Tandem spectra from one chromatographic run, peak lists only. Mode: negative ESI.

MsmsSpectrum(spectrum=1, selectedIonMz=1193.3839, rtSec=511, moz=[168.038, 221.056, 485.188, 485.225, 650.847, 997.145, 1010.036, 1073.232, 1092.323, 1095.293, 1158.197, 1175.202, 1176.180, 1189.600, 1189.615, 1193.383], y=[1, 1, 1, 1, 1, 1, 1, 1, 1, 1, 1, 1, 1, 1, 1, 100])

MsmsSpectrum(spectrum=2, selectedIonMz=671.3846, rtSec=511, moz=[377.995, 583.331, 653.330, 671.386], y=[9, 9, 9, 100])

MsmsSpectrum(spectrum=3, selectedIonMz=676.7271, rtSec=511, moz=[125.028, 161.047, 179.054, 263.076, 323.105, 324.096, 341.098, 383.129, 384.125, 443.131, 485.154, 503.151, 503.179, 596.188, 596.682, 596.710, 629.189, 665.214], y=[34, 17, 98, 34, 100, 17, 17, 34, 17, 26, 26, 26, 26, 43, 26, 17, 17, 17])

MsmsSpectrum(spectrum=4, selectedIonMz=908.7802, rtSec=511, moz=[78.958, 96.970, 174.953, 176.936, 280.042, 281.036, 383.110, 726.106, 811.073], y=[23, 31, 8, 8, 100, 8, 8, 8, 8])

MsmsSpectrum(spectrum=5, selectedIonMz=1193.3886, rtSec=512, moz=[1189.585, 1189.634, 1189.648, 1193.378], y=[1, 1, 1, 100])

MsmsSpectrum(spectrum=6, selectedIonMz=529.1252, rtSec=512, moz=[96.970, 141.020, 184.075, 192.033, 201.096, 221.073, 304.057, 346.048, 408.114, 511.312, 512.272], y=[50, 50, 50, 50, 100, 100, 50, 100, 100, 50, 50])

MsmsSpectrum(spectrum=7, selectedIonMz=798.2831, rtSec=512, moz=[78.956, 122.988, 125.022, 168.047, 179.054, 263.060, 323.105, 341.118, 485.144, 486.163, 503.163, 647.213, 665.199, 668.196, 687.718, 688.212, 764.279, 798.286], y=[11, 11, 11, 34, 22, 11, 34, 34, 22, 22, 22, 34, 22, 22, 45, 22, 22, 100])

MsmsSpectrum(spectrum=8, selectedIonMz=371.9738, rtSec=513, moz=[111.015], y=[100])

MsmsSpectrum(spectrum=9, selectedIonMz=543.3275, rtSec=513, moz=[360.956], y=[100])

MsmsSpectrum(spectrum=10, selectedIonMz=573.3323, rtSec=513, moz=[96.972, 194.951, 272.174, 346.054, 498.045, 529.302, 529.324], y=[33, 33, 33, 33, 33, 67, 100])

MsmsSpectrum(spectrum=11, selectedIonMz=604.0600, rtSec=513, moz=[158.925, 323.040, 379.997, 384.999, 402.984, 403.007, 561.074, 579.032, 604.057], y=[67, 33, 67, 33, 100, 33, 33, 67, 67])

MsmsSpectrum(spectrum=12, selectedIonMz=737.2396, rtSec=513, moz=[179.058, 263.081, 272.954, 282.035, 323.029, 323.080, 323.098, 341.108, 362.003, 383.112, 384.977, 402.981, 485.156, 503.147, 504.175, 575.187, 596.692, 606.075], y=[15, 4, 4, 7, 7, 7, 7, 7, 7, 4, 11, 7, 9, 7, 4, 7, 7, 100])

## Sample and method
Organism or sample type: Homo sapiens
Instrument: ABI Sciex 6600 TripleTOF
Preparation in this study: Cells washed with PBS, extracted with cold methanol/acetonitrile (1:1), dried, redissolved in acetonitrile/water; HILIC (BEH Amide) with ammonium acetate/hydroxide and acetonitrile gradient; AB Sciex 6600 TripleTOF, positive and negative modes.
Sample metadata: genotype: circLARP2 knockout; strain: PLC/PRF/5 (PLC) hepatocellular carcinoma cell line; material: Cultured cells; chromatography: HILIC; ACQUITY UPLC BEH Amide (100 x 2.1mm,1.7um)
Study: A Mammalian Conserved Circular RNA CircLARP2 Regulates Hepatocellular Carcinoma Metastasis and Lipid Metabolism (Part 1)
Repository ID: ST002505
